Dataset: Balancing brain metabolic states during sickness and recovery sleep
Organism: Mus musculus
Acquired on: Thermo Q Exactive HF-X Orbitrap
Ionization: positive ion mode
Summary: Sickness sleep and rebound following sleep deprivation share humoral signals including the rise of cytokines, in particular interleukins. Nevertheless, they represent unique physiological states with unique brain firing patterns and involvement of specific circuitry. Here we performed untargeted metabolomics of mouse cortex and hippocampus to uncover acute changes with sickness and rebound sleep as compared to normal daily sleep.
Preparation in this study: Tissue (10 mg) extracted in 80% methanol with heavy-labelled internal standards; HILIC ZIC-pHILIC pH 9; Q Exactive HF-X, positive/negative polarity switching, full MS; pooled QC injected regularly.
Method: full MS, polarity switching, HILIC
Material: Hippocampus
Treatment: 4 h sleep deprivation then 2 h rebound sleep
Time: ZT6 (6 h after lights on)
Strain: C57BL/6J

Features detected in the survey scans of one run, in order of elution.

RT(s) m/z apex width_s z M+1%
1309 168.0767 5.5e5 9 - -
1309 176.0927 5.4e5 7 - -
1309 184.1080 5.2e5 5 - -
1309 209.1031 5.2e5 5 - -
1309 100.0392 5.1e5 6 - -
1309 148.0868 5.1e5 6 - -
1309 108.0556 4.7e5 6 - -
1309 129.0658 4.6e5 7 - -
1309 100.0505 4.6e5 5 - -
1309 138.1026 4.5e5 8 - -
1309 150.0661 4.4e5 5 - -
1309 75.0553 4.4e5 5 - -
1309 141.0658 4.2e5 5 - -
1309 109.0760 3.6e5 5 - -
1309 192.1241 3.6e5 8 - -
1309 192.0880 3.6e5 3 - -
1309 130.0611 3.2e5 5 - -
1310 85.0760 2.9e6 5 - -
1311 194.0844 1.7e6 13 - -
1323 194.0844 1.9e6 9 - -
1326 85.0759 1.4e6 5 - -
1326 98.0712 8.5e5 7 - -
1333 114.0662 2.9e6 26 - -
1334 98.0712 3.1e6 5 - -
1334 85.0760 2.6e6 5 - -
1334 112.0869 1.9e6 5 - -
1334 140.0818 1.8e6 5 - -
1334 84.0556 1.3e6 5 - -
1334 110.0712 1.2e6 5 - -
1334 73.0760 1.1e6 5 - -
1334 137.0821 1.0e6 5 - -
1334 99.0552 1.0e6 6 - -
1334 179.0927 8.4e5 6 - -
1334 123.0665 8.3e5 6 - -
1334 103.0865 8.2e5 6 - -
1334 165.0771 7.7e5 5 - -
1334 122.0712 7.7e5 5 - -
1334 97.0760 6.9e5 6 - -
1334 136.0869 5.9e5 5 - -
1334 126.0661 5.6e5 5 - -
1334 154.0974 5.5e5 7 - -
1334 117.0658 5.4e5 5 - -
1334 126.1025 5.4e5 13 - -
1334 152.0818 5.2e5 5 - -
1334 138.0662 5.0e5 5 - -
1334 102.0662 5.0e5 5 - -
1334 128.0818 4.8e5 5 - -
1334 95.0603 4.6e5 7 - -
1334 149.0822 4.6e5 5 - -
1334 141.0770 4.4e5 5 - -
1334 167.0927 4.1e5 7 - -
1334 87.0553 4.1e5 5 - -
1334 169.1083 4.0e5 7 - -
1334 163.0977 3.9e5 5 - -
1334 176.0928 3.5e5 3 - -
1334 142.0611 3.5e5 8 - -
1334 101.0345 3.5e5 5 - -
1334 125.0821 3.4e5 6 - -
1334 115.0866 3.1e5 6 - -
1334 76.0392 3.0e5 6 - -
1334 111.0916 2.9e5 13 - -
1339 239.1387 4.8e6 31 - -
1339 194.0845 2.0e6 17 - -
1339 85.0760 1.2e6 8 - -
1341 217.1069 2.4e6 64 - -
1341 110.0712 9.1e5 5 - -
1341 112.0869 8.6e5 6 - -
1341 103.0865 5.3e5 6 - -
1347 171.1127 3.3e6 26 - -
1350 130.1590 1.4e6 111 - -
1351 85.0760 8.9e5 5 - -
1356 85.0760 5.5e5 5 - -
1362 114.0662 3.7e6 32 - -
1362 140.0818 3.1e6 5 - -
1362 73.0760 2.8e6 5 - -
1362 112.0869 2.8e6 5 - -
1362 101.0709 2.7e6 5 - -
1362 217.1069 2.5e6 105 - -
1362 84.0556 2.0e6 5 - -
1362 137.0822 2.0e6 7 - -
1362 179.0927 1.5e6 5 - -
1362 110.0713 1.3e6 5 - -
1362 113.0709 1.3e6 5 - -
1362 97.0760 1.2e6 5 - -
1362 122.0712 1.2e6 5 - -
1362 123.0665 1.1e6 9 - -
1362 152.0818 1.1e6 5 - -
1362 128.0818 1.1e6 7 - -
1362 156.0768 1.0e6 7 - -
1362 151.0972 1.0e6 5 - -
1362 165.0771 9.7e5 5 - -
1362 154.0974 9.7e5 7 - -
1362 126.0662 9.5e5 5 - -
1362 117.0658 8.8e5 7 - -
1362 136.0869 8.7e5 5 - -
1362 167.0927 8.7e5 7 - -
1362 102.0662 7.7e5 5 - -
1362 87.0553 7.6e5 5 - -
1362 163.0978 7.4e5 6 - -
1362 125.0821 7.2e5 5 - -
1362 138.0662 7.0e5 5 - -
1362 149.0822 6.9e5 7 - -
1362 95.0604 6.8e5 5 - -
1362 89.0709 6.3e5 5 - -
1362 127.0866 5.8e5 5 - -
1362 209.1032 5.6e5 5 - -
1362 142.0612 5.2e5 6 - -
1362 206.1033 5.1e5 7 - -
1362 85.0760 4.8e5 5 - -
1362 111.0553 4.8e5 5 - -
1362 143.0815 4.8e5 8 - -
1362 176.0928 4.6e5 6 - -
1362 100.0393 4.4e5 8 - -
1362 129.0658 4.1e5 5 - -
1362 150.0662 4.0e5 5 - -
1362 130.0975 3.7e5 7 - -
1362 184.1080 3.3e5 6 - -
1362 100.0505 3.1e5 5 - -
1362 202.1080 3.0e5 6 - -
1362 130.0611 3.0e5 5 - -
1362 75.0553 3.0e5 7 - -
1362 232.1187 3.0e5 9 - -
1370 98.0712 2.5e6 5 - -
1370 140.0818 1.2e6 5 - -
1370 112.0869 9.5e5 5 - -
1370 73.0760 6.6e5 5 - -
1370 179.0927 6.2e5 7 - -
1370 152.0818 4.6e5 5 - -
1370 165.0771 4.5e5 7 - -
1370 87.0553 4.4e5 5 - -
1370 126.0661 4.4e5 5 - -
1370 128.0818 4.4e5 7 - -
1370 97.0760 4.3e5 5 - -
1370 155.0927 3.7e5 8 - -
1370 141.0770 3.7e5 8 - -
1370 117.0658 3.5e5 6 - -
1370 170.0923 3.5e5 8 - -
1370 138.0661 3.4e5 5 - -
1381 194.0845 2.5e6 41 - -
1382 171.1127 3.9e6 36 - -
1391 130.1590 1.7e6 41 - -
1394 124.0969 1.5e6 7 - -
1398 73.0759 4.0e5 5 - -
1399 114.0661 2.7e6 37 - -
1402 239.1387 4.5e6 15 - -
1407 88.0756 5.9e6 5 - -
1415 239.1387 4.9e6 37 - -
1415 171.1127 4.4e6 46 - -
1422 112.0868 5.4e5 7 - -
1422 110.0712 5.4e5 7 - -
1422 85.0759 4.0e5 5 - -
1427 98.0712 1.4e6 5 - -
1427 137.0821 3.6e5 7 - -
1427 123.0664 3.2e5 5 - -
1428 112.0868 6.6e5 7 - -
1438 99.0552 8.8e5 8 - -
1441 104.0705 4.0e6 94 - -
1444 118.0861 2.5e6 52 - -
1445 104.0705 4.1e6 7 - -
1445 85.0760 2.3e6 5 - -
1445 103.0865 8.3e5 11 - -
1448 98.0712 1.5e6 5 - -
1448 140.0818 1.4e6 5 - -
1448 123.0664 1.3e6 5 - -
1448 137.0821 1.1e6 6 - -
1448 110.0712 9.2e5 5 - -
1448 122.0712 8.7e5 5 - -
1448 165.0771 7.3e5 7 - -
1448 149.0821 7.2e5 5 - -
1448 84.0556 6.8e5 6 - -
1448 136.0869 6.3e5 5 - -
1448 152.0818 5.8e5 6 - -
1448 126.0661 5.8e5 5 - -
1448 138.0661 5.2e5 5 - -
1448 95.0603 5.2e5 5 - -
1448 161.0820 4.4e5 3 - -
1448 164.0931 4.0e5 7 - -
1448 125.0821 3.9e5 5 - -
1448 154.0974 3.8e5 5 - -
1448 156.0767 3.6e5 7 - -
1448 181.1082 3.6e5 10 - -
1448 188.0928 3.4e5 9 - -
1448 209.1032 3.3e5 5 - -
1448 150.0661 3.2e5 5 - -
1448 142.0611 3.2e5 5 - -
1449 112.0868 1.1e6 5 - -
1449 151.0978 6.7e5 8 - -
1449 97.0760 6.2e5 5 - -
1449 163.0977 4.5e5 7 - -
1449 111.0916 3.7e5 7 - -
1449 153.1134 3.4e5 14 - -
1451 124.0969 1.6e6 7 - -
1453 114.0662 2.3e6 68 - -
1454 239.1387 4.7e6 60 - -
1454 130.1589 2.2e6 69 - -
1454 86.0599 9.7e5 72 - -
1456 171.1127 4.5e6 32 - -
1459 98.0712 1.1e6 5 - -
1459 137.0821 3.0e5 7 - -
1460 217.1068 2.3e6 23 - -
